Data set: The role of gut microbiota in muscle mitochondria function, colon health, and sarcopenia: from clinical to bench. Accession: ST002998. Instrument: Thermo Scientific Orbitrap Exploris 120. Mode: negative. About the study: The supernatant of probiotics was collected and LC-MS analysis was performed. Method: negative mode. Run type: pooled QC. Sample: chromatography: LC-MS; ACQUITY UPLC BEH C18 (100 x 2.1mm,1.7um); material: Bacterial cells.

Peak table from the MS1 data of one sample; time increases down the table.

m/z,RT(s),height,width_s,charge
506.2,125,3.2e5,3,1
545.2,125,2.7e5,3,1
431.2,125,1.8e5,4,-
485.3,125,1.7e5,9,-
219.1,125,1.5e5,5,-
333.1,125,1.4e5,3,-
211.1,125,1.2e5,11,-
383.2,125,9.0e4,3,-
577.3,125,8.6e4,7,-
513.2,125,7.7e4,4,-
112.0,126,8.1e5,4,-
263.1,126,8.0e5,7,-
342.1,126,6.8e5,3,-
399.3,126,4.8e5,7,1
245.1,126,3.6e5,4,-
296.1,126,3.3e5,3,-
526.2,126,3.3e5,5,1
341.0,126,2.9e5,4,-
209.0,126,2.6e5,3,-
492.2,126,2.1e5,5,-
258.1,126,1.8e5,8,-
520.2,126,1.7e5,3,-
727.4,126,8.6e4,3,-
552.3,126,7.8e4,5,-
325.0,127,1.2e6,3,-
176.1,127,9.5e5,6,-
108.0,127,9.1e5,5,-
185.0,127,7.4e5,5,-
478.2,127,2.7e5,3,-
473.3,127,2.3e5,8,1
524.2,127,1.8e5,5,-
628.3,127,1.3e5,6,-
160.0,127,2.0e6,4,-
364.2,127,1.7e6,6,1
226.1,127,9.9e5,5,-
496.3,127,5.1e5,5,1
480.2,127,3.7e5,4,-
516.2,127,3.1e5,5,-
517.3,127,2.8e5,5,-
260.1,127,2.3e5,7,-
526.4,127,2.1e5,3,-
124.0,127,1.6e5,12,-
466.2,127,1.4e5,4,-
383.2,127,1.2e5,5,-
244.1,127,1.0e5,5,-
472.2,127,9.5e4,10,-
295.0,127,9.0e4,7,-
319.2,127,8.0e4,3,-
115.0,128,2.2e6,20,-
328.2,128,1.6e6,6,1
445.2,128,1.2e6,5,1
273.1,128,9.0e5,7,1
408.1,128,6.6e5,5,-
452.2,128,4.9e5,3,-
441.1,128,4.2e5,3,-
427.2,128,3.8e5,5,-
518.2,128,2.8e5,3,1
531.3,128,2.5e5,4,-
500.2,128,1.7e5,3,1
102.0,128,9.4e4,10,-
374.2,129,2.5e6,4,-
340.2,129,2.5e6,5,-
443.3,129,7.3e5,5,-
348.2,129,5.4e5,3,-
261.1,129,4.1e5,5,-
298.2,129,3.5e5,5,-
246.1,129,2.9e5,5,-
571.1,129,2.2e5,3,-
253.1,129,2.0e5,5,-
642.3,129,1.2e5,3,-
608.3,129,1.2e5,3,-
640.3,129,1.1e5,6,1
593.2,129,8.2e4,5,-
158.1,129,2.3e6,5,-
535.2,129,1.7e6,3,1
306.2,129,1.7e6,3,-
561.2,129,1.1e6,3,1
336.2,129,5.6e5,5,-
231.1,129,3.7e5,3,-
349.1,129,2.9e5,3,-
557.1,129,2.8e5,3,-
568.3,129,2.8e5,3,1
574.2,129,2.7e5,3,-
829.3,129,2.7e5,3,-
412.2,129,2.5e5,4,-
135.0,129,2.3e5,3,-
381.1,129,2.0e5,5,-
203.1,129,1.8e5,4,-
685.3,129,1.6e5,3,-
771.4,129,1.6e5,5,-
437.2,129,1.3e5,3,-
309.2,129,1.1e5,4,-
666.3,129,1.1e5,5,-
382.2,129,9.0e4,3,-
235.1,130,2.6e6,3,1
634.3,130,1.9e6,3,1
249.1,130,5.5e5,4,-
413.2,130,3.8e5,3,-
333.1,130,2.0e5,4,-
595.4,130,1.7e5,3,-
612.3,130,1.5e5,3,-
588.3,130,1.2e5,4,-
470.3,130,1.1e5,3,-
204.1,130,1.0e5,3,-
624.3,130,8.8e4,4,-
320.2,131,2.3e6,3,-
171.0,131,2.3e5,5,-
442.2,131,1.8e5,2,-
357.1,131,1.8e5,3,-
539.3,131,1.7e5,4,-
311.1,131,7.5e5,3,1
362.2,131,4.1e5,7,-
272.2,131,3.5e5,3,-
380.2,131,2.3e5,5,-
459.2,131,2.1e5,6,-
824.4,131,1.4e5,2,-
596.3,132,1.9e5,2,-
411.2,133,6.6e5,4,-
363.1,133,5.7e5,3,-
541.2,133,5.3e5,2,-
252.1,133,4.2e5,5,-
142.0,133,2.1e5,3,-
318.1,133,1.5e6,3,-
227.1,133,1.1e6,3,-
438.2,133,8.8e5,4,-
606.3,133,6.2e5,2,-
119.0,133,6.1e5,9,-
193.1,134,1.5e6,3,-
378.2,134,1.1e6,3,-
439.2,134,7.0e5,3,-
430.2,134,2.6e5,3,-
239.1,134,2.6e5,3,-
178.0,135,1.1e6,3,-
269.1,135,9.5e5,9,-
71.0,136,2.1e6,8,-
293.0,136,2.0e6,5,-
332.1,136,1.2e6,3,-
358.1,136,1.1e6,3,-
328.2,136,9.2e5,4,-
222.1,137,1.8e6,4,-
471.3,137,1.3e6,5,-
404.2,137,1.2e6,3,-
164.1,138,2.6e6,3,-
572.3,138,2.0e6,3,1
731.4,138,1.5e6,3,1
528.3,138,7.4e5,5,1
207.1,138,6.8e5,3,-
505.2,138,5.2e5,2,-
449.2,138,5.1e5,4,-
428.2,138,4.7e5,8,-
353.1,138,3.1e5,3,-
451.3,138,1.8e5,4,-
150.0,139,1.9e6,3,-
197.1,139,1.4e6,3,-
184.1,139,1.3e6,2,-
304.1,139,6.3e5,3,-
501.3,139,3.1e5,3,-
111.0,139,2.5e6,3,-
556.2,139,2.4e6,3,-
298.1,139,1.6e6,3,-
397.1,139,1.4e6,3,-
405.2,139,8.8e5,7,1
540.3,139,8.4e5,3,-
507.2,139,7.6e5,2,-
550.4,139,5.2e5,13,-
394.2,139,2.6e5,3,-
171.0,139,2.5e5,10,-
257.1,139,2.1e5,3,-
174.1,140,7.3e5,3,-
508.3,140,6.3e5,3,-
341.2,140,2.7e5,9,-
271.1,140,1.4e5,3,-
216.1,140,9.7e4,3,-
455.3,141,9.6e5,4,-
160.1,141,9.5e5,5,-
244.1,141,7.0e5,3,-
335.9,141,5.8e5,3,-
192.0,141,2.8e5,5,-
278.1,141,2.3e5,5,-
273.1,141,2.2e5,3,-
253.1,141,1.7e5,4,-
74.0,141,1.6e5,13,-
103.0,141,2.2e6,3,-
431.2,141,1.5e6,4,1
411.2,141,1.0e6,7,1
346.1,141,9.6e5,3,-
350.2,141,5.8e5,5,-
444.2,141,2.3e5,5,-
249.1,141,2.2e5,5,-
167.1,141,1.9e5,7,-
381.1,141,1.8e5,3,-
510.3,141,1.3e5,9,-
248.0,141,1.0e5,3,-
216.9,142,1.5e6,3,-
305.9,142,1.1e6,5,-
170.1,142,8.1e5,3,-
536.3,142,4.6e5,3,-
343.1,142,4.4e5,5,-
200.1,142,4.0e5,4,-
399.2,142,2.8e5,7,-
568.3,142,2.7e5,5,-
482.2,142,1.2e5,4,-
675.3,142,9.5e4,7,-
362.1,143,2.2e6,3,1
653.4,143,1.3e6,3,1
389.2,143,8.7e5,3,-
364.1,143,7.2e5,3,-
503.2,143,5.4e5,3,-
254.1,143,4.5e5,3,-
318.1,143,3.2e5,11,-
437.2,143,2.1e5,5,-
100.0,143,1.8e5,4,-
212.1,143,1.7e5,6,-
145.1,143,1.2e5,4,-
558.3,143,1.6e6,3,1
199.1,143,7.9e5,3,-
176.0,143,7.6e5,4,-
643.4,143,4.8e5,3,-
554.3,143,4.0e5,3,-
404.2,143,3.9e5,3,-
436.1,143,3.5e5,3,-
515.2,143,2.6e5,4,-
359.1,143,2.2e5,4,-
414.2,143,1.7e5,4,-
86.0,143,9.7e4,5,-
305.1,144,2.6e6,3,1
491.2,144,2.6e6,3,1
634.3,144,1.6e6,5,1
329.2,144,1.5e6,4,-
576.3,144,1.3e6,3,-
255.2,144,7.1e5,13,-
487.2,144,6.1e5,3,1
448.1,144,5.1e5,4,-
541.1,144,3.6e5,4,-
198.1,144,3.5e5,3,-
651.3,144,3.4e5,3,-
671.3,144,3.1e5,3,-
505.2,144,3.0e5,3,-
489.3,144,3.0e5,9,-
522.2,144,1.4e5,5,-
691.3,144,1.4e5,5,-
608.3,144,1.1e5,8,-
544.3,145,1.7e6,3,1
546.3,145,1.1e6,3,1
348.1,145,7.5e5,8,1
375.2,145,5.9e5,3,-
629.4,145,4.5e5,3,1
606.2,145,4.4e5,3,-
475.2,145,3.6e5,5,-
511.2,145,3.1e5,3,-
195.0,145,2.9e5,5,-
642.4,145,2.6e5,3,-
613.4,145,2.3e5,5,1
659.3,145,1.9e5,5,-
463.3,145,1.9e5,5,-
181.1,145,1.3e5,5,-
373.2,145,1.2e5,5,-
127.1,145,1.0e5,11,-
96.0,145,1.0e5,5,-
243.1,145,1.5e6,3,-
346.1,145,1.0e6,3,-
518.3,145,5.1e5,5,-
599.3,145,4.9e5,3,-
321.1,145,3.7e5,3,-
590.3,145,3.4e5,4,-
169.1,145,2.5e5,5,-
452.3,145,1.9e5,3,-
109.0,145,1.8e5,9,-
538.3,145,1.5e5,4,-
627.3,145,1.2e5,5,-
595.4,145,9.2e4,7,-
390.2,146,5.2e5,5,-
673.4,146,4.6e5,5,1
344.2,146,2.9e5,5,-
593.3,146,2.2e5,3,-
352.2,146,1.4e5,6,-
374.2,146,1.1e5,7,-
156.1,147,1.8e6,3,1
173.1,147,1.5e6,4,-
415.3,147,4.3e5,6,-
283.1,147,3.5e5,7,-
534.3,147,2.7e5,5,1
365.1,147,2.3e5,5,-
185.1,147,2.0e5,9,-
485.3,147,1.5e5,6,-
351.1,147,1.4e5,3,-
379.2,147,1.2e5,5,-
435.2,147,1.2e5,9,-
175.1,147,1.2e5,9,-
422.1,147,1.2e5,3,-
445.3,147,1.1e5,3,-
493.2,147,1.1e5,14,-
600.2,147,1.0e6,3,1
255.2,147,5.8e5,6,-
320.2,147,5.5e5,3,-
439.2,147,4.2e5,3,-
504.3,147,3.4e5,3,-
203.1,147,2.4e5,8,-
265.1,147,2.0e5,6,-
225.1,147,1.8e5,3,-
246.1,147,1.6e5,3,-
376.2,148,6.2e5,4,-
557.3,148,3.7e5,5,-
83.0,148,1.4e5,7,-
219.1,149,1.4e6,4,-
210.1,149,1.1e6,5,1
272.2,149,9.8e5,3,-
500.3,149,4.8e5,3,-
304.1,149,4.6e5,3,-
290.1,149,4.3e5,5,-
170.1,149,4.2e5,3,-
619.3,149,3.4e5,4,-
677.3,149,3.0e5,3,1
263.1,149,2.9e5,5,-
443.2,149,2.8e5,5,-
669.3,149,2.4e5,4,-
200.1,149,2.3e5,4,-
774.4,149,2.2e5,3,-
633.4,149,2.0e5,7,-
532.2,149,1.8e5,2,-
361.2,149,9.2e4,4,-
137.0,149,7.9e4,6,-
291.1,149,2.5e6,3,1
183.1,149,1.9e6,3,-
222.0,149,1.3e6,7,-
477.2,149,7.3e5,3,-
519.3,149,7.2e5,3,-
371.2,149,6.2e5,7,-
687.3,149,6.2e5,3,1
554.3,149,5.6e5,5,1
585.3,149,4.0e5,3,-
473.2,149,2.2e5,4,1
604.3,149,2.0e5,5,-
639.4,149,1.6e5,5,-
426.2,149,1.5e5,8,-
256.2,149,1.3e5,10,-
566.3,149,1.1e5,3,-
184.1,150,1.9e6,5,-
405.2,150,1.7e6,4,-
214.1,150,1.1e6,5,-
196.1,150,7.2e5,5,-
450.2,150,6.6e5,4,-
380.2,150,4.1e5,7,-
490.2,150,3.5e5,3,-
271.1,150,3.0e5,3,-
574.3,150,2.6e5,5,1
471.2,150,1.8e5,5,-
266.1,150,1.4e5,8,-
105.0,151,1.1e6,7,-
327.2,151,9.6e5,5,-
429.2,151,8.9e5,5,1
560.2,151,7.0e5,3,1
141.0,151,6.9e5,14,-
347.1,151,6.0e5,4,-
715.4,151,5.0e5,3,-
503.3,151,4.1e5,3,-
199.1,151,4.0e5,4,-
469.2,151,3.6e5,4,-
358.2,151,3.1e5,5,-
149.0,151,2.4e5,4,-
178.0,151,2.1e5,8,-
491.2,151,2.0e5,3,-
281.2,151,1.9e5,13,-
657.3,151,1.7e5,4,-
641.3,151,1.3e5,4,-
615.4,151,1.1e5,5,-
745.4,151,1.7e6,5,1
611.3,151,1.2e6,3,1
332.1,151,1.0e6,3,-
274.1,151,1.0e6,3,-
570.3,151,5.6e5,3,-
479.2,151,5.5e5,3,-
296.1,151,3.7e5,5,-
478.2,151,3.4e5,4,-
800.5,151,2.4e5,4,-
247.0,151,1.9e5,5,-
602.3,151,1.8e5,5,-
223.1,152,1.0e6,3,-
157.0,152,9.1e4,4,-
260.1,152,5.3e5,3,-
767.5,152,4.6e5,3,-
726.4,152,4.6e5,3,-
634.3,152,3.3e5,2,-
390.1,152,3.1e5,4,-
635.3,152,2.5e5,5,-
194.1,152,1.5e5,7,-
465.2,152,1.4e5,4,-
307.1,153,2.2e6,5,-
299.1,153,1.9e6,7,-
507.0,153,8.5e5,3,1
576.3,153,7.1e5,3,-
357.1,153,7.1e5,3,1
461.2,153,4.2e5,8,-
563.3,153,4.1e5,3,1
505.2,153,3.0e5,5,-
509.0,153,2.6e5,3,-
447.2,153,2.2e5,4,-
488.2,153,1.8e5,7,-
124.0,153,1.7e5,16,-
578.3,153,9.8e4,3,-
